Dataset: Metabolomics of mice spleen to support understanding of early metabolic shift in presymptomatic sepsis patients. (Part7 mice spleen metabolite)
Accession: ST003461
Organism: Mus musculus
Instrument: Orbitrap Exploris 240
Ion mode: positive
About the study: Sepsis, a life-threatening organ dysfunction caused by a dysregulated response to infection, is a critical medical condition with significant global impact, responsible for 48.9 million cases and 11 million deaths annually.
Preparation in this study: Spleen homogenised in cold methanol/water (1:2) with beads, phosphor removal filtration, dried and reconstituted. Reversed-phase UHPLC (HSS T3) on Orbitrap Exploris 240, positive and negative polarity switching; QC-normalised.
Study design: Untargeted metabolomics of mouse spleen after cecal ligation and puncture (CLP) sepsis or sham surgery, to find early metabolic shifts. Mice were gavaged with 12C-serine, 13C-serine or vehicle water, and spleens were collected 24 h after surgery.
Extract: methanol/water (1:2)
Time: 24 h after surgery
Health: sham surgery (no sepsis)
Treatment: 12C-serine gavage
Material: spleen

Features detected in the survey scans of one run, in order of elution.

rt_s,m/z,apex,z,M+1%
294,359.240,9.0e5,-,-
294,349.185,7.5e5,-,-
294,384.711,7.3e5,2,38
294,495.273,3.8e5,2,57
294,336.729,3.0e5,-,-
294,366.224,2.1e5,-,-
294,237.090,1.8e5,-,-
295,320.182,1.7e6,2,35
295,535.306,1.5e6,3,90
295,317.218,7.9e5,-,-
295,415.197,6.3e5,-,-
295,401.731,5.0e5,2,40
295,404.175,4.3e5,-,-
295,639.357,1.8e5,-,-
295,507.285,1.7e5,3,76
295,234.650,4.4e5,-,-
295,476.278,3.9e5,2,43
295,251.064,3.2e5,-,-
295,733.274,3.1e5,-,-
295,113.035,3.1e5,-,-
295,468.293,3.0e5,-,-
295,733.442,2.8e5,-,-
295,153.066,1.9e5,-,-
296,206.139,1.6e6,-,-
296,253.118,1.3e6,-,-
296,197.626,1.2e6,2,16
296,359.265,9.9e5,-,-
296,318.631,8.5e5,2,31
296,604.318,6.6e5,-,-
296,283.158,6.4e5,1,11
296,356.745,5.2e5,-,-
296,545.297,4.7e5,3,79
296,302.662,3.6e5,2,48
296,318.127,3.4e5,-,-
296,129.102,3.0e5,-,-
296,454.241,2.7e5,-,-
296,316.234,2.2e5,-,-
296,406.699,1.8e5,-,-
297,260.635,9.2e5,2,21
297,471.220,9.2e5,-,-
297,432.220,6.2e5,-,-
297,520.263,3.3e5,-,-
297,238.144,2.9e5,-,-
297,319.632,2.5e5,-,-
297,621.173,2.2e5,-,-
297,427.279,1.8e5,-,-
297,176.092,1.2e6,-,-
297,422.240,6.0e5,-,-
297,144.066,3.5e5,-,-
297,274.140,3.3e5,-,-
297,621.373,2.3e5,-,-
298,697.436,1.6e6,2,78
298,482.236,4.8e5,-,-
298,483.266,4.2e5,-,-
298,231.134,3.7e5,-,-
298,84.044,2.2e5,-,-
299,484.300,1.3e6,3,81
299,480.293,1.2e6,1,25
299,384.704,6.0e5,2,35
299,725.946,5.9e5,2,85
299,232.137,5.3e5,-,-
299,852.961,3.6e5,1,36
299,359.240,3.5e5,-,-
299,426.984,3.2e5,-,-
299,74.060,2.9e5,-,-
299,486.286,2.1e5,-,-
299,357.225,2.1e5,-,-
299,427.233,2.0e5,-,-
299,86.096,1.8e6,-,-
299,244.129,6.3e5,-,-
299,291.119,5.9e5,-,-
299,273.108,4.9e5,-,-
299,136.076,4.6e5,-,-
299,397.220,3.8e5,-,-
299,260.161,2.7e5,-,-
299,70.065,2.7e5,-,-
299,733.102,2.6e5,3,96
299,261.085,2.3e5,-,-
299,628.518,2.0e5,-,-
299,222.076,2.0e5,-,-
299,339.027,1.6e5,-,-
300,263.124,1.3e6,-,-
300,126.066,5.9e5,-,-
300,320.182,5.3e5,-,-
300,635.380,5.3e5,-,-
300,635.781,4.5e5,-,-
300,733.269,4.3e5,-,-
300,794.224,4.1e5,-,-
300,635.180,3.4e5,-,-
300,628.803,3.0e5,-,-
300,793.974,2.9e5,2,62
300,733.605,2.3e5,-,-
300,389.251,2.3e5,-,-
300,315.166,2.2e5,-,-
300,879.721,2.2e5,-,-
300,338.182,2.0e5,-,-
300,628.661,2.0e5,-,-
300,793.723,2.0e5,-,-
300,635.982,1.6e5,-,-
301,247.111,1.3e6,1,10
301,157.097,1.0e6,-,-
301,326.183,7.2e5,-,-
301,635.581,5.4e5,-,-
301,147.076,3.5e5,-,-
301,284.101,3.3e5,-,-
301,340.198,2.0e5,-,-
301,529.651,1.6e5,3,87
301,441.209,4.0e5,-,-
301,347.229,2.0e5,-,-
302,387.272,9.1e5,1,15
302,514.226,6.0e5,-,-
302,436.774,2.1e5,-,-
302,437.251,1.7e5,-,-
303,262.165,1.2e6,-,-
303,370.209,5.3e5,-,-
303,659.378,5.1e5,2,74
303,369.013,3.9e5,-,-
303,187.108,3.7e5,-,-
303,599.090,3.0e5,-,-
303,359.241,2.9e5,-,-
303,439.921,1.7e5,3,83
303,471.220,1.6e5,-,-
303,460.287,1.6e5,-,-
303,307.044,1.3e6,1,12
303,412.248,8.0e5,2,43
303,274.176,7.2e5,1,13
303,258.145,6.5e5,-,-
303,540.848,5.2e5,2,57
303,138.043,4.6e5,-,-
303,310.176,3.9e5,1,17
303,313.126,1.8e5,-,-
303,601.089,1.7e5,-,-
303,638.411,1.6e5,-,-
304,201.123,1.6e6,1,9
304,319.708,1.4e6,2,28
304,217.118,6.6e5,-,-
304,587.351,6.4e5,2,59
304,391.903,3.5e5,3,61
304,417.246,3.1e5,1,22
304,492.334,1.8e5,-,-
305,427.266,7.6e5,2,43
305,345.225,6.2e5,-,-
305,272.694,4.4e5,-,-
305,391.719,3.4e5,2,56
305,544.382,2.9e5,-,-
305,603.766,2.0e5,-,-
305,603.967,1.8e5,-,-
305,754.708,1.7e5,-,-
305,199.144,1.7e5,-,-
305,314.091,1.0e6,2,22
305,223.118,9.4e5,1,12
305,402.271,6.7e5,1,21
305,630.998,5.8e5,3,104
305,437.772,4.1e5,2,42
305,627.175,3.3e5,-,-
305,661.106,2.4e5,-,-
306,269.113,6.7e5,-,-
306,359.265,3.5e5,-,-
306,303.166,2.7e5,-,-
306,446.236,2.5e5,-,-
306,374.240,2.1e5,-,-
306,529.273,2.0e5,-,-
306,661.250,1.9e5,-,-
306,771.292,1.7e5,-,-
307,488.235,5.3e5,1,24
307,494.298,4.6e5,3,96
307,331.234,4.3e5,-,-
307,322.055,3.8e5,-,-
307,326.182,3.4e5,-,-
307,276.138,3.3e5,-,-
307,435.740,2.0e5,-,-
307,332.182,9.1e5,1,14
307,361.245,6.8e5,-,-
307,225.121,3.8e5,-,-
307,207.080,3.7e5,-,-
307,271.075,2.6e5,-,-
307,556.236,1.9e5,-,-
307,401.214,1.8e5,-,-
308,484.954,1.3e6,3,73
308,618.174,5.5e5,-,-
308,617.974,5.0e5,-,-
308,772.216,3.9e5,2,62
308,617.773,3.2e5,-,-
308,618.375,2.9e5,-,-
308,508.313,2.9e5,-,-
308,726.927,2.4e5,2,72
308,771.965,2.3e5,2,151
308,546.806,2.2e5,2,71
308,342.166,1.8e5,-,-
309,151.096,1.4e6,1,7
309,444.779,8.9e5,2,43
309,387.272,8.9e5,-,-
309,488.972,6.0e5,3,85
309,268.127,5.8e5,-,-
309,89.060,4.6e5,-,-
309,239.103,3.7e5,-,-
309,147.076,3.0e5,-,-
309,229.118,2.3e5,-,-
309,528.800,1.9e5,-,-
309,733.457,1.6e5,-,-
309,241.118,7.1e5,-,-
309,258.145,5.7e5,-,-
309,296.124,4.9e5,-,-
309,240.134,4.9e5,-,-
309,258.174,3.5e5,-,-
309,245.113,1.9e5,-,-
309,381.213,1.8e5,-,-
309,261.144,1.8e5,-,-
310,444.593,5.3e5,3,63
310,259.129,4.9e5,-,-
310,236.128,2.5e5,1,16
311,298.137,1.6e6,1,11
311,292.169,1.4e6,-,-
311,90.055,8.4e5,-,-
311,467.225,7.9e5,1,24
311,187.108,7.3e5,-,-
311,567.101,7.0e5,-,-
311,666.386,6.8e5,2,67
311,114.055,4.6e5,-,-
311,138.043,3.6e5,-,-
311,203.103,3.3e5,-,-
311,551.304,3.1e5,-,-
311,569.099,3.0e5,-,-
311,314.111,3.0e5,-,-
311,177.087,2.2e5,-,-
311,291.049,1.0e6,1,11
311,253.118,8.2e5,1,13
311,159.028,4.8e5,-,-
311,359.204,3.5e5,-,-
311,537.278,1.8e5,-,-
311,99.044,1.6e5,-,-
312,573.648,7.4e5,3,91
312,302.195,6.1e5,-,-
312,334.690,2.0e5,-,-
312,430.738,1.6e5,-,-
313,362.086,3.5e5,-,-
313,262.645,2.9e5,-,-
313,328.696,2.2e5,-,-
313,524.280,1.9e5,-,-
313,310.140,1.1e6,-,-
313,208.133,1.1e6,1,14
313,331.234,9.8e5,-,-
313,441.209,5.7e5,-,-
313,527.980,5.7e5,3,98
313,290.135,2.2e5,-,-
313,272.124,2.0e5,-,-
313,555.252,2.0e5,-,-
313,244.191,1.6e5,-,-
314,211.105,1.4e6,-,-
314,377.240,1.1e6,-,-
314,513.964,3.7e5,3,70
314,357.250,2.8e5,-,-
314,385.238,2.6e5,-,-
314,289.048,2.4e5,-,-
314,389.251,2.3e5,-,-
314,345.250,2.2e5,-,-
315,177.102,1.4e6,1,10
315,365.218,5.4e5,-,-
315,375.260,5.1e5,-,-
315,135.030,3.3e5,-,-
315,429.188,3.3e5,-,-
315,354.214,2.4e5,-,-
315,308.213,1.9e5,-,-
315,372.671,1.9e5,-,-
315,511.957,1.8e5,-,-
315,317.182,1.7e5,-,-
315,239.648,1.7e5,-,-
315,629.324,1.7e5,-,-
315,535.201,1.3e6,-,-
315,302.182,9.2e5,-,-
315,335.151,7.2e5,2,40
315,324.192,6.9e5,-,-
315,306.060,5.7e5,-,-
315,557.183,5.3e5,-,-
315,153.054,5.3e5,-,-
315,153.041,4.4e5,-,-
315,669.295,2.7e5,-,-
315,395.229,2.6e5,-,-
315,345.213,2.3e5,-,-
315,368.029,2.3e5,-,-
316,120.066,1.0e6,-,-
316,260.160,7.3e5,-,-
316,283.129,7.3e5,-,-
316,241.116,6.7e5,-,-
316,447.269,4.7e5,2,31
316,288.155,4.2e5,-,-
316,201.123,3.9e5,-,-
316,171.113,2.0e5,-,-
316,215.660,1.7e5,-,-
316,709.822,1.7e5,-,-
316,442.748,1.7e5,-,-
316,357.213,1.6e5,-,-
316,709.622,1.6e5,-,-
317,364.742,1.4e6,2,34
317,327.190,3.9e5,-,-
317,165.031,2.7e5,-,-
317,571.319,2.2e5,-,-
317,253.118,1.6e6,1,12
317,260.197,8.8e5,-,-
317,80.049,7.3e5,-,-
317,359.240,5.2e5,-,-
317,333.192,4.9e5,-,-
317,245.100,4.4e5,-,-
317,279.690,2.4e5,-,-
318,229.663,6.4e5,-,-
318,661.315,4.2e5,-,-
318,346.197,3.7e5,-,-
318,414.271,3.0e5,-,-
318,235.111,2.9e5,-,-
318,387.271,1.9e5,-,-
318,470.299,1.7e5,-,-
319,320.175,1.5e6,-,-
319,239.137,1.3e6,-,-
319,433.302,1.2e6,-,-
319,551.323,9.1e5,2,56
319,367.884,4.1e5,-,-
319,483.286,2.7e5,-,-
319,349.227,2.4e5,-,-
319,317.080,2.4e5,-,-
319,218.152,2.2e5,-,-
319,199.144,2.0e5,-,-
319,361.245,1.9e5,-,-
319,192.138,8.3e5,1,13
319,723.829,8.0e5,-,-
319,749.634,4.1e5,-,-
319,560.286,3.8e5,2,58
319,603.526,2.9e5,-,-
319,375.239,2.7e5,-,-
319,617.194,2.4e5,3,71
319,936.539,1.6e5,2,65
320,153.041,1.1e6,-,-
320,724.030,1.0e6,-,-
320,359.229,9.1e5,-,-
320,388.256,9.0e5,-,-
320,285.083,8.2e5,-,-
320,724.230,6.9e5,-,-
320,116.071,6.7e5,-,-
320,539.326,6.0e5,3,103
320,307.065,5.9e5,-,-
320,375.188,5.3e5,-,-
320,723.629,4.7e5,1,29
320,724.431,4.2e5,-,-
320,749.835,3.6e5,-,-
320,749.433,3.6e5,-,-
320,274.140,3.6e5,-,-
320,543.998,3.6e5,3,95
320,193.132,3.3e5,-,-
320,749.233,3.0e5,1,29
320,603.359,3.0e5,3,73
320,617.361,3.0e5,-,-
320,452.740,2.9e5,-,-
320,750.035,2.9e5,-,-
320,518.265,2.7e5,-,-
320,740.633,2.7e5,-,-
320,740.833,2.3e5,-,-
320,740.432,2.3e5,-,-
320,430.278,2.3e5,-,-
320,347.192,2.2e5,-,-
320,462.785,2.1e5,-,-
320,713.619,1.6e5,-,-
321,363.753,6.8e5,2,40
321,350.219,5.7e5,-,-
321,776.462,5.4e5,2,90
321,297.108,4.8e5,-,-
321,292.169,4.7e5,-,-
321,373.256,4.4e5,-,-
321,311.124,4.3e5,-,-
321,389.251,4.2e5,-,-
321,391.183,3.3e5,-,-
321,535.949,2.7e5,3,80
321,446.016,2.0e5,-,-
321,385.256,1.9e5,-,-
321,201.123,1.6e6,-,-
321,267.643,1.2e6,2,28
321,391.711,1.2e6,2,36
321,279.134,9.4e5,-,-
321,534.278,7.9e5,-,-
321,316.127,6.1e5,-,-
321,130.086,3.8e5,-,-
321,294.689,3.7e5,-,-
321,572.324,3.2e5,3,91
321,235.658,2.7e5,-,-
321,594.685,2.0e5,3,140
322,520.772,1.3e6,2,53
322,451.787,4.6e5,-,-
322,499.239,3.9e5,-,-
322,291.119,3.2e5,-,-
322,584.801,3.1e5,2,61
322,266.092,3.0e5,-,-
322,290.171,3.0e5,-,-
322,531.176,2.7e5,-,-
322,275.125,2.2e5,-,-
323,331.234,8.6e5,-,-
323,442.277,8.5e5,1,20
323,565.761,3.1e5,2,72
323,250.144,2.3e5,-,-
323,276.108,1.6e5,-,-
323,366.214,4.6e5,-,-
323,524.767,3.6e5,2,61
323,459.256,2.3e5,-,-
